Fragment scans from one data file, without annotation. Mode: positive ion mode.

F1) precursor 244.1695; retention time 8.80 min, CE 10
strong (>30%): 244.170
weak (<5%): 175.087 203.081 220.906 225.123

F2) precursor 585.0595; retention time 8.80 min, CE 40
strong (>30%): 170.997 181.018 189.007 199.028 244.980 257.034 262.990
medium (5-30%): 152.986 165.055 281.000

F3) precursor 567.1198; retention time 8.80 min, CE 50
strong (>30%): 270.074 313.116
medium (5-30%): 152.032 167.043 215.055 223.069 242.079 267.041 288.084 414.127

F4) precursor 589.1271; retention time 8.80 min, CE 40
strong (>30%): 225.080 243.091
medium (5-30%): 207.070 267.091 271.086 285.101 295.086 313.096 401.112 413.095

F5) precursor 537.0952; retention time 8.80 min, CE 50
strong (>30%): 133.017 177.044 203.059 221.070 247.085 291.075 349.081
medium (5-30%): 157.018 159.033 233.070

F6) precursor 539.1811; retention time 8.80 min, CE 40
strong (>30%): 186.021 212.037 253.064 271.074
medium (5-30%): 157.990 168.011 229.064 254.048 269.058 297.054

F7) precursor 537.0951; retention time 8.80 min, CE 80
strong (>30%): 56.965 133.017 151.028 177.044
medium (5-30%): 70.981 88.991 107.002 115.007 119.002 163.028

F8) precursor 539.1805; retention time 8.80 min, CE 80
strong (>30%): 87.985 89.964 90.948 113.964 115.979 131.974 141.000 157.990
medium (5-30%): 72.937 138.984

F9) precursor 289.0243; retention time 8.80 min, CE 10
strong (>30%): 107.049 194.972 204.009 222.019 247.998 266.009
medium (5-30%): 162.983 180.993 212.983 223.999

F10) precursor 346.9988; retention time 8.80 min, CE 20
strong (>30%): 226.015 305.972
medium (5-30%): 183.009 199.004 201.020 242.010 260.021 287.001 305.012 323.983

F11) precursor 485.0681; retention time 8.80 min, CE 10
strong (>30%): 253.064 271.074 297.053 315.064 485.068
medium (5-30%): 243.134 405.111
weak (<5%): 213.123

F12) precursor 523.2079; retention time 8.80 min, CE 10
strong (>30%): 523.208
weak (<5%): 322.145 479.218

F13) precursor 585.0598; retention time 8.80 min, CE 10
strong (>30%): 403.001 421.012 585.059
medium (5-30%): 384.991 409.027 427.038 439.023 445.048
weak (<5%): 232.986 567.048

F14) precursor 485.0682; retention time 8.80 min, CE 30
strong (>30%): 253.064 271.074
medium (5-30%): 186.021 212.037

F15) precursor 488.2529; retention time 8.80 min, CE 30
strong (>30%): 175.079 192.105
medium (5-30%): 115.076

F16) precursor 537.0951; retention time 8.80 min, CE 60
strong (>30%): 133.017 177.044 203.059 221.070
medium (5-30%): 56.965 119.002 151.028 159.033 233.070 291.075

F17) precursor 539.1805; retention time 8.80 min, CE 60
strong (>30%): 89.964 131.974 157.990 186.021 212.037
medium (5-30%): 87.985 115.979 142.032 168.011 194.026

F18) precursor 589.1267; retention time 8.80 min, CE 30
strong (>30%): 243.091 401.112 413.094
medium (5-30%): 225.080 285.101 297.101 313.096 341.091 383.102 419.123

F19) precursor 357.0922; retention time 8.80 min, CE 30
strong (>30%): 357.092
weak (<5%): 62.060 87.043 103.038 163.086 178.049 182.117 217.038 255.061 313.057

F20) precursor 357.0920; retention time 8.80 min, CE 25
strong (>30%): 357.092
weak (<5%): 62.060 178.049 179.033 182.044 182.117 196.060 217.038 255.061 313.057

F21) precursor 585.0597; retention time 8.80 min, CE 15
strong (>30%): 403.001 421.012 427.038
medium (5-30%): 262.990 341.001 359.012 384.991 409.026 445.048 585.059

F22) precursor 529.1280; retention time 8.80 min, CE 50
strong (>30%): 116.002 134.013 196.065 237.091 255.102
medium (5-30%): 97.991 171.009 189.019 214.075 238.075

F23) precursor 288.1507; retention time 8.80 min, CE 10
strong (>30%): 288.151
weak (<5%): 288.092

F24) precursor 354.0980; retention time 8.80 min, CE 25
strong (>30%): 213.088
medium (5-30%): 178.049 194.079 214.091 293.045

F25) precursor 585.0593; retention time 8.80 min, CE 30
strong (>30%): 170.997 189.007 244.979 262.990
medium (5-30%): 165.055 181.018 199.028 257.034 268.964 281.000

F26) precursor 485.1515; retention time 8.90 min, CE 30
strong (>30%): 114.066
medium (5-30%): 308.993

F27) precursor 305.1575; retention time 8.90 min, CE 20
strong (>30%): 305.158

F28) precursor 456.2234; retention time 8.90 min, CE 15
strong (>30%): 456.224
medium (5-30%): 58.065
weak (<5%): 280.191

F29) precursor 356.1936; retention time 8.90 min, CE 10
strong (>30%): 114.066
medium (5-30%): 243.135 253.065 313.096
weak (<5%): 271.074

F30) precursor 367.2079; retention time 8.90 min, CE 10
strong (>30%): 324.202 367.206
medium (5-30%): 191.070 283.176 326.037 344.048
weak (<5%): 192.066 247.038 321.122 362.058

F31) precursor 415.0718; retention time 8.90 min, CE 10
strong (>30%): 240.024 415.071
weak (<5%): 388.014

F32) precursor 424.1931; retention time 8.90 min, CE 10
strong (>30%): 114.066
medium (5-30%): 400.996 424.195

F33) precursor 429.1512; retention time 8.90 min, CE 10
strong (>30%): 429.151
weak (<5%): 280.121

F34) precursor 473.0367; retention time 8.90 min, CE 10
strong (>30%): 450.020
medium (5-30%): 335.026 353.036 432.009 432.993 468.030
weak (<5%): 414.982 449.984

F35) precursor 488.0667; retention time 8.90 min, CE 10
strong (>30%): 256.062 274.073 488.068
medium (5-30%): 299.055 300.053 318.063 408.110
weak (<5%): 273.075 297.089 341.079

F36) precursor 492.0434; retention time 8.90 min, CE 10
strong (>30%): 287.001 305.012 395.059
medium (5-30%): 323.022 371.025 413.070 432.066 468.993 475.016 492.043

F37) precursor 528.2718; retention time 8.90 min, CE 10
strong (>30%): 286.144
medium (5-30%): 178.227 243.134 469.095 487.069 488.068 528.271
weak (<5%): 487.108

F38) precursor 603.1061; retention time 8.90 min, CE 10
strong (>30%): 603.106
medium (5-30%): 427.073 445.084
weak (<5%): 135.166 173.079 201.238 242.257 310.999 415.091 424.307

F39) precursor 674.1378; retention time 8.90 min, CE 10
strong (>30%): 469.096 487.107
weak (<5%): 232.986

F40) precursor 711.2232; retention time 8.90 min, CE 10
strong (>30%): 523.209
medium (5-30%): 138.141 307.853 328.220 341.322 628.286 711.223
weak (<5%): 110.062 115.993 637.877

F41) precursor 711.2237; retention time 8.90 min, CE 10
strong (>30%): 523.209
medium (5-30%): 711.223

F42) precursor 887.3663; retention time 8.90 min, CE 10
strong (>30%): 596.271
medium (5-30%): 64.037 232.985 258.185 357.753 514.308 528.649 611.253 658.936 800.731

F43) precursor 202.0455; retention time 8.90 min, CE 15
strong (>30%): 202.046
medium (5-30%): 72.081 105.033 116.974 128.950 156.101
weak (<5%): 132.969 139.038 158.960 160.963

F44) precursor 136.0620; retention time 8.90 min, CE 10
strong (>30%): 136.062
weak (<5%): 91.054 117.960

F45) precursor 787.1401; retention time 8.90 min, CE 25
strong (>30%): 240.021
medium (5-30%): 416.054

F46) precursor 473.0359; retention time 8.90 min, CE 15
strong (>30%): 335.026 353.036 450.020
medium (5-30%): 232.986 296.022 371.047 414.982 432.010 432.993 468.029

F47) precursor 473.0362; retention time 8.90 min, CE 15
strong (>30%): 335.026 353.037
medium (5-30%): 178.226 262.990 296.024 371.047 414.983 432.011 432.993 450.021

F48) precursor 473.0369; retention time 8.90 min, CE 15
strong (>30%): 335.026 353.037 450.021
medium (5-30%): 262.990 296.022 371.047 414.983 432.009 432.994 468.032

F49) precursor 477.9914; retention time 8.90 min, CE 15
strong (>30%): 454.976 472.986
medium (5-30%): 436.964
weak (<5%): 375.018

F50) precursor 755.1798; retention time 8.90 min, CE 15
strong (>30%): 397.067 415.078

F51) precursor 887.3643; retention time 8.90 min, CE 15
strong (>30%): 258.185 596.270
medium (5-30%): 232.985

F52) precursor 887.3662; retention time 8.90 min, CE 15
strong (>30%): 258.185 596.270
medium (5-30%): 232.986

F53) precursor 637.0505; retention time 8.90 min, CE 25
strong (>30%): 335.027 353.037
medium (5-30%): 232.986 244.980 262.006 262.990 371.047 414.984 450.020 468.031

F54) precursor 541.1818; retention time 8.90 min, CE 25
strong (>30%): 255.064
medium (5-30%): 227.069 273.074 299.054

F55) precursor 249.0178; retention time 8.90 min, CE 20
strong (>30%): 226.001
medium (5-30%): 182.003 184.990 205.016 207.991 208.007
weak (<5%): 179.000 206.029

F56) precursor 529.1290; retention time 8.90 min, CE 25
strong (>30%): 237.092 255.102 256.062 299.092 469.096
medium (5-30%): 273.113 281.082 300.052 317.102 487.104

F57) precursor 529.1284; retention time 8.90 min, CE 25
strong (>30%): 255.102 256.062 281.081 299.092 469.095
medium (5-30%): 237.091 279.047 317.103 376.941 487.106

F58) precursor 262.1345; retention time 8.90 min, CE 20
strong (>30%): 262.135

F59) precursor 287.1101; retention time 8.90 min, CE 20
strong (>30%): 287.111
weak (<5%): 84.044 130.050 224.000 243.108 245.058 264.018 270.074

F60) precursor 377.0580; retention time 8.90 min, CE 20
strong (>30%): 207.054 377.058
medium (5-30%): 225.065 287.011 297.101

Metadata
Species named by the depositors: Homo sapiens
Project: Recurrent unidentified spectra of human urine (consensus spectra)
